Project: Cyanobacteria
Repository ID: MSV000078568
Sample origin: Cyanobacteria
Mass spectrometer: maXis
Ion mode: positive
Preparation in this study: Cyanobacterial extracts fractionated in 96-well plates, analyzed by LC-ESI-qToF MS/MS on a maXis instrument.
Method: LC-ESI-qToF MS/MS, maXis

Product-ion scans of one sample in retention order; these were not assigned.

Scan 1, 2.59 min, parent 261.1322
121.1012:7 125.0689:8 148.0430:8 164.9753:7 179.9587:9 183.0745:7 183.9588:7 216.0274:9 219.0984:15 220.1017:19 236.9524:7 238.9818:7 246.8886:8 261.1300:100

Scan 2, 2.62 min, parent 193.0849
89.0173:9 107.0073:8 109.9904:7 111.0449:8 132.9666:7 150.9525:10 152.0557:8 152.9626:7 153.0390:7 167.0721:9 169.9743:8 170.0703:7 183.0286:7 193.0826:100

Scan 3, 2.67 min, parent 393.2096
125.0644:12 151.1148:12 165.0238:14 167.0652:12 196.0985:12 197.1186:31 200.1087:14 208.9488:11 233.0776:12 235.0924:11 239.0556:12 315.2599:12 377.2249:22 393.2067:100

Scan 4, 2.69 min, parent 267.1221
80.0683:3 119.0814:3 125.0675:2 144.0386:3 161.1101:2 163.0738:3 192.0882:2 209.0352:2 209.0813:3 249.1478:6 265.1035:4 265.1354:6 265.1706:3 267.1204:100

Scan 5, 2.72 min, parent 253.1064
95.0480:3 124.9887:3 163.1101:3 177.0847:3 179.1042:3 191.1052:2 193.0326:2 193.0827:12 195.1030:3 197.1190:2 210.0348:3 251.0902:2 251.1230:4 253.1044:100

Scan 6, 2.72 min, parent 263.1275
113.9665:9 140.9689:10 153.0882:10 171.0867:9 183.0367:9 189.0932:9 199.1526:9 201.0276:9 209.0754:12 219.0992:22 220.1035:19 245.1155:10 261.1310:24 263.1258:100

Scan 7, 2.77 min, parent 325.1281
101.0041:17 141.0777:10 165.0749:9 202.1325:10 208.0781:11 225.0982:9 249.1111:11 277.1459:9 289.1750:18 303.1378:10 305.1489:10 323.1179:14 323.1452:20 325.1235:100

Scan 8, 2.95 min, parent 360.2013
109.0635:14 109.0999:22 195.1009:12 271.1338:13 274.1638:12 277.0795:13 303.1542:16 326.1921:14 329.1809:19 343.1524:14 344.2044:100 345.2083:21 358.2226:14 360.1972:19

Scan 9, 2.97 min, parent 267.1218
123.0406:5 165.0762:7 165.0916:6 190.0250:6 190.0634:5 191.0699:15 207.1326:6 223.0783:6 229.1244:5 247.1297:20 251.1632:6 265.1409:17 265.2322:6 267.1195:100

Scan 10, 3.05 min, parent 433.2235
301.1383:52 313.1838:54 317.1719:43 355.1835:57 358.1799:49 371.1892:45 373.1948:100 390.2063:52 401.1909:92 415.2138:49 418.2379:46 430.2299:48 431.2001:65 431.2448:82

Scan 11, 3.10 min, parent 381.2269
157.0824:15 173.1295:17 187.1141:14 203.1040:14 233.1533:14 235.1068:15 267.1503:15 286.1300:15 319.1887:17 378.2267:19 379.1329:17 379.1725:30 379.2112:29 381.2226:100

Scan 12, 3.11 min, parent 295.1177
109.0989:2 121.0623:1 125.0961:1 155.0673:3 160.1305:2 163.0736:1 171.0981:1 233.1468:1 235.0920:13 236.0988:3 293.1313:2 293.1668:3 293.2382:1 295.1137:100
